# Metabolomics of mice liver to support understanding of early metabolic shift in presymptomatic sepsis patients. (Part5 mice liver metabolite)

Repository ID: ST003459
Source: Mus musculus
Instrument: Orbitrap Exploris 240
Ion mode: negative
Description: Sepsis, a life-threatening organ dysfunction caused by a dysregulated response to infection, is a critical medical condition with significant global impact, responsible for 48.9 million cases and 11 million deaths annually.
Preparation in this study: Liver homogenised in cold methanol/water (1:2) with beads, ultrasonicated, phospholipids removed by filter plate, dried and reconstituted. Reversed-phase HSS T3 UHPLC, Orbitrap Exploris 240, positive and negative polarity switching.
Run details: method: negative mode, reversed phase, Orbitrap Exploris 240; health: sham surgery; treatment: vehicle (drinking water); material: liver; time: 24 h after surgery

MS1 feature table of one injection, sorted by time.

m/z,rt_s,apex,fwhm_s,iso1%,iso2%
311.159,401,8.7e4,3,-,-
370.033,401,6.6e4,3,-,-
295.112,402,1.7e5,3,-,-
261.124,402,1.2e5,3,-,-
195.874,403,7.7e4,69,-,-
334.123,403,4.1e4,5,-,-
273.146,403,1.4e5,3,-,-
316.167,404,7.4e4,3,-,-
102.934,404,4.9e4,3,-,-
214.926,404,3.7e4,81,-,-
259.130,405,1.1e5,3,-,-
121.029,405,8.0e4,5,-,-
357.128,405,9.4e4,3,-,-
207.012,405,8.4e4,3,-,-
452.238,405,8.1e4,3,-,-
718.363,405,8.1e4,3,87,-
879.447,405,7.9e4,3,63,-
401.241,405,7.5e4,3,-,-
374.222,405,6.5e4,3,-,-
133.907,405,5.3e4,7,-,-
384.251,405,3.8e4,3,-,-
412.050,406,2.3e5,3,22,-
402.021,406,9.6e4,3,-,-
404.018,406,6.5e4,4,-,-
391.149,406,5.2e4,3,-,-
822.485,407,6.7e4,3,-,-
154.974,407,5.0e4,66,-,-
130.875,407,5.0e4,69,-,-
159.066,407,4.6e4,4,-,-
168.989,407,3.8e4,9,-,-
690.800,407,3.7e4,3,-,-
84.991,407,3.7e4,80,-,-
115.076,407,3.6e4,2,-,-
513.255,408,1.0e5,3,-,-
328.224,409,1.9e5,3,-,-
442.217,409,1.0e5,3,-,-
316.167,409,9.0e4,3,-,-
845.955,409,8.8e4,3,-,-
133.907,409,6.6e4,11,-,-
837.458,409,5.6e4,3,109,-
726.318,410,1.1e5,3,89,-
412.050,411,2.2e5,4,19,38
629.802,411,9.4e4,3,-,-
236.979,411,8.8e4,4,-,-
377.081,411,7.1e4,3,-,-
402.021,411,6.9e4,3,-,-
331.036,411,6.6e4,3,-,-
391.149,411,5.4e4,3,-,-
345.143,411,5.3e4,4,-,-
377.042,411,5.2e4,3,-,-
367.013,411,3.9e4,3,-,-
230.140,411,5.6e4,3,-,-
300.193,411,5.3e4,3,-,-
102.957,411,3.7e4,7,-,-
662.289,412,1.4e5,3,78,-
357.948,412,4.4e4,3,-,-
311.943,412,3.9e4,3,-,-
739.845,413,1.4e5,3,89,-
220.896,413,4.8e4,65,-,-
371.230,413,4.7e4,3,-,-
289.895,413,3.3e4,62,-,-
172.098,413,3.3e4,5,-,-
289.141,414,2.0e5,3,-,-
243.135,414,9.8e4,3,-,-
198.114,414,5.2e4,3,-,-
454.267,415,1.1e5,3,-,-
910.414,415,5.9e4,4,53,-
456.063,415,6.6e4,3,-,-
300.193,415,5.0e4,2,-,-
316.167,416,2.0e5,3,-,-
253.919,416,1.2e5,65,-,-
340.224,416,8.5e4,3,-,-
271.929,416,6.9e4,50,-,-
372.214,416,5.0e4,5,-,-
131.071,416,3.6e4,13,-,-
358.198,417,1.3e5,3,-,-
528.287,417,7.5e4,3,-,-
314.209,417,4.6e4,9,-,-
330.203,417,3.7e4,5,-,-
384.175,417,2.0e5,3,-,-
333.178,417,1.1e5,3,-,-
653.801,417,8.6e4,3,45,-
316.188,417,5.5e4,3,-,-
306.159,417,5.1e4,3,-,-
270.182,417,4.7e4,2,-,-
202.109,418,1.2e5,3,-,-
514.325,418,6.6e4,3,-,-
527.270,419,5.2e4,3,-,-
344.219,419,4.9e4,3,-,-
213.113,419,7.9e4,3,-,-
342.240,420,1.6e5,3,-,-
456.233,420,9.7e4,5,-,-
172.098,420,9.4e4,3,-,-
318.192,420,7.1e4,3,-,-
199.043,420,6.5e4,3,-,-
127.076,420,6.5e4,3,-,-
196.025,420,6.3e4,3,-,-
102.934,420,5.1e4,15,-,-
133.906,420,3.7e4,3,-,-
180.989,421,1.3e5,4,-,-
